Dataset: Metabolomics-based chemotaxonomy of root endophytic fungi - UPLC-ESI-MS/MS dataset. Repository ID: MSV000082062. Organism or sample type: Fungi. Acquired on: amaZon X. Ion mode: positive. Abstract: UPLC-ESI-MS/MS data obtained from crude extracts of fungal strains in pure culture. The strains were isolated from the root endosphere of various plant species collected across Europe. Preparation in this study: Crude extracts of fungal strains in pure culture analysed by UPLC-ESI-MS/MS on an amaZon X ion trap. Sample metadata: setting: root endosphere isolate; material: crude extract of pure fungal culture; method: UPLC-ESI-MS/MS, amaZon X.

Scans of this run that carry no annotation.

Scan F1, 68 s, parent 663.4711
634.8032:4 626.1782:4 619.7404:4 618.0568:5 617.5105:6 609.2765:4 608.8065:4 608.2856:32 607.9374:3 607.4301:9 607.2444:100 606.8018:3 603.3673:4 601.9280:3 597.7405:3 576.2101:3 553.8711:4 553.5099:4 553.1965:5 552.2637:40 551.2615:90 549.2142:8 497.0609:7 496.1971:26 495.2302:40 481.0872:4 337.0445:5 334.2092:3

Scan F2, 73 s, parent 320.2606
303.1820:8 302.1365:20 301.0648:9 296.9304:3 291.0868:8 290.0463:100 288.8071:7 275.7108:5 272.0051:13 263.0218:4 247.8032:6 244.9011:4 235.0532:4 229.8965:3 220.9280:5 190.0253:8 187.9593:6 164.0843:6 162.9566:4 161.9417:30 160.0281:11

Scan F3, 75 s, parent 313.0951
296.1744:27 295.9760:17 295.0881:51 293.8976:31 293.2662:20 291.7717:34 285.9673:16 283.9905:19 268.0206:42 265.8973:13 261.2408:13 257.1624:19 256.9738:20 255.9933:100 253.1008:14 237.1060:49 223.0720:15 219.1469:15 212.0648:40 206.0235:13 205.0415:22 199.9507:57 187.1690:15 148.9851:18 140.1153:13 133.0875:16 131.0529:18 105.0531:14

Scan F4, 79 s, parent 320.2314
307.9905:3 305.0843:4 303.1942:7 302.8708:3 302.0060:6 301.1164:15 291.0684:9 290.0414:100 287.9478:3 283.1181:4 272.1309:7 270.8347:4 264.9910:5 211.0220:3 196.0843:3 195.1468:3 190.0453:22 177.1154:4 174.9287:6 165.0259:7 161.9602:14

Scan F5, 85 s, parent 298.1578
281.0800:10 280.0273:100 279.1865:12 182.0583:4 181.0253:6 180.0316:52 152.9996:5

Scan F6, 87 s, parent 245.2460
228.9592:7 227.2802:17 227.0271:29 225.0518:12 217.0854:63 216.1467:25 210.9274:7 203.2092:7 201.1156:17 199.9952:6 199.0651:9 198.0844:25 187.0039:9 183.0218:7 180.9114:9 172.9990:13 169.8970:9 163.1095:33 160.8970:11 159.0527:6 157.9279:24 147.1152:7 130.1080:16 125.0217:9 120.0453:100 116.1469:11 106.8656:33 102.9482:7

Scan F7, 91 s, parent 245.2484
239.0406:16 232.0848:28 228.1467:8 227.0518:86 226.1519:5 225.9595:6 219.8025:12 217.1317:100 215.1555:22 202.0221:21 201.0766:24 197.0844:24 189.1138:56 187.0208:5 185.0720:63 183.0309:45 181.0523:5 174.9598:8 172.9704:45 171.9907:25 161.1452:4 159.0206:4 137.0533:13 136.0653:31 135.1780:17 131.1738:9 120.0277:87

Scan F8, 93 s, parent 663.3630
637.4829:5 625.7142:7 621.6174:3 619.6589:4 618.6898:4 616.7490:4 609.3464:4 608.3100:27 607.9376:5 607.6082:5 607.2671:100 587.8344:5 578.8228:4 554.8655:5 554.1165:4 552.2345:32 551.8148:7 551.2439:93 542.7416:8 527.5840:3 497.3600:4 497.0770:4 496.4272:7 496.1929:12 495.2183:49 369.1187:6 318.0854:4 296.0328:4

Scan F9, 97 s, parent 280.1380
261.1937:4 245.0965:4 182.0276:12 181.0321:9 180.0312:100 153.0497:11 147.9693:8 120.0526:5

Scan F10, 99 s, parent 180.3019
160.9672:83 159.9277:22 153.0969:100 136.9732:76 120.1528:23 119.8824:38 119.0836:28 118.0208:11

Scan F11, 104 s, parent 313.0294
297.9673:18 296.9630:30 296.2337:15 295.1621:28 294.0404:28 293.2690:18 292.9225:13 275.9595:23 275.2227:17 266.0221:19 257.1401:25 256.0132:100 253.1035:24 252.8680:20 235.1545:22 229.1156:29 225.0533:15 219.0442:13 207.0529:13 200.9867:27 199.9309:22 191.1183:28 170.0586:16 169.1470:13 155.9867:17 147.0288:13 126.9904:20 109.1174:33

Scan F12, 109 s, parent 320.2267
303.0850:8 302.0696:5 301.0795:31 300.2437:3 296.9907:3 295.1417:3 291.1010:15 290.0847:100 289.6920:4 287.0381:4 272.0623:6 265.0276:4 251.0110:5 236.9311:4 211.0364:11 207.0534:4 199.0226:4 193.1468:3 191.9390:7 190.9837:4 189.9370:13 176.9904:3 165.0380:5 161.9376:20 150.0844:5
